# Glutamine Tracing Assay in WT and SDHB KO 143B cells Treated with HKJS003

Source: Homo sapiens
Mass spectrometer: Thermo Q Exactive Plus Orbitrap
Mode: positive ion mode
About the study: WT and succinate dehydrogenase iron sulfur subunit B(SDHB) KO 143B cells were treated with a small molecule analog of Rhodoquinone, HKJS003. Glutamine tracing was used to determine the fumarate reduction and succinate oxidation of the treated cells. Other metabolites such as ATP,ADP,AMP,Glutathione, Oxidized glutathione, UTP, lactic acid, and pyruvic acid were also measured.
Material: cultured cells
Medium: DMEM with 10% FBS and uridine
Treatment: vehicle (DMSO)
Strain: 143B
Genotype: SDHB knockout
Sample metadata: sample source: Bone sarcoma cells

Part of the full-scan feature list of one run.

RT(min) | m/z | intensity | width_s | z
15.74 | 75.103 | 3.3e4 | 28 | -
15.74 | 88.074 | 3.2e4 | 25 | -
15.74 | 169.122 | 3.0e4 | 55 | -
15.74 | 186.185 | 2.8e4 | 9 | -
15.76 | 198.149 | 2.8e4 | 32 | -
15.76 | 206.118 | 2.5e4 | 17 | -
15.76 | 140.972 | 2.4e4 | 7 | -
15.76 | 228.196 | 2.4e4 | 22 | -
15.79 | 210.113 | 3.3e4 | 30 | -
15.79 | 148.087 | 2.8e4 | 12 | -
15.79 | 283.227 | 2.7e4 | 28 | -
15.79 | 151.112 | 2.4e4 | 9 | -
15.84 | 186.124 | 3.0e4 | 23 | -
15.84 | 311.295 | 2.8e4 | 48 | -
15.86 | 129.055 | 2.9e4 | 19 | -
15.86 | 108.057 | 2.7e4 | 15 | -
15.89 | 133.101 | 2.8e4 | 10 | -
15.91 | 127.112 | 3.5e4 | 33 | -
15.91 | 159.100 | 3.3e4 | 13 | -
15.91 | 178.159 | 3.2e4 | 10 | -
15.91 | 126.055 | 2.7e4 | 23 | -
15.93 | 108.058 | 3.4e4 | 13 | -
15.93 | 200.201 | 3.2e4 | 64 | -
15.96 | 398.265 | 3.5e4 | 13 | -
15.96 | 268.104 | 3.3e4 | 41 | -
15.96 | 137.984 | 2.8e4 | 30 | -
15.98 | 83.050 | 2.8e4 | 13 | -
15.98 | 169.097 | 2.4e4 | 16 | -
16.01 | 185.184 | 3.2e4 | 20 | -
16.03 | 169.086 | 2.9e4 | 16 | -
16.03 | 216.123 | 2.4e4 | 13 | -
16.05 | 198.149 | 3.2e4 | 15 | -
16.05 | 123.092 | 2.8e4 | 22 | -
16.05 | 201.160 | 2.7e4 | 10 | -
16.05 | 113.091 | 2.6e4 | 12 | -
16.08 | 253.216 | 2.7e4 | 15 | -
16.10 | 212.165 | 3.0e4 | 19 | -
16.10 | 201.112 | 2.9e4 | 17 | -
16.10 | 158.922 | 2.6e4 | 10 | -
16.10 | 394.353 | 2.5e4 | 17 | -
16.10 | 106.053 | 2.3e4 | 15 | -
16.13 | 74.095 | 1.3e5 | 39 | -
16.13 | 130.154 | 5.4e4 | 41 | -
16.13 | 180.044 | 2.9e4 | 16 | -
16.18 | 399.250 | 3.4e4 | 10 | -
16.18 | 116.962 | 2.6e4 | 20 | -
16.22 | 111.044 | 2.4e4 | 6 | -
16.25 | 167.013 | 3.5e4 | 184 | -
16.25 | 222.962 | 3.4e4 | 6 | -
16.25 | 228.196 | 2.5e4 | 12 | -
16.27 | 105.070 | 3.9e4 | 122 | -
16.27 | 166.108 | 2.6e4 | 9 | -
16.30 | 304.176 | 3.0e4 | 9 | -
16.30 | 102.067 | 3.0e4 | 10 | -
16.35 | 122.060 | 2.9e4 | 20 | -
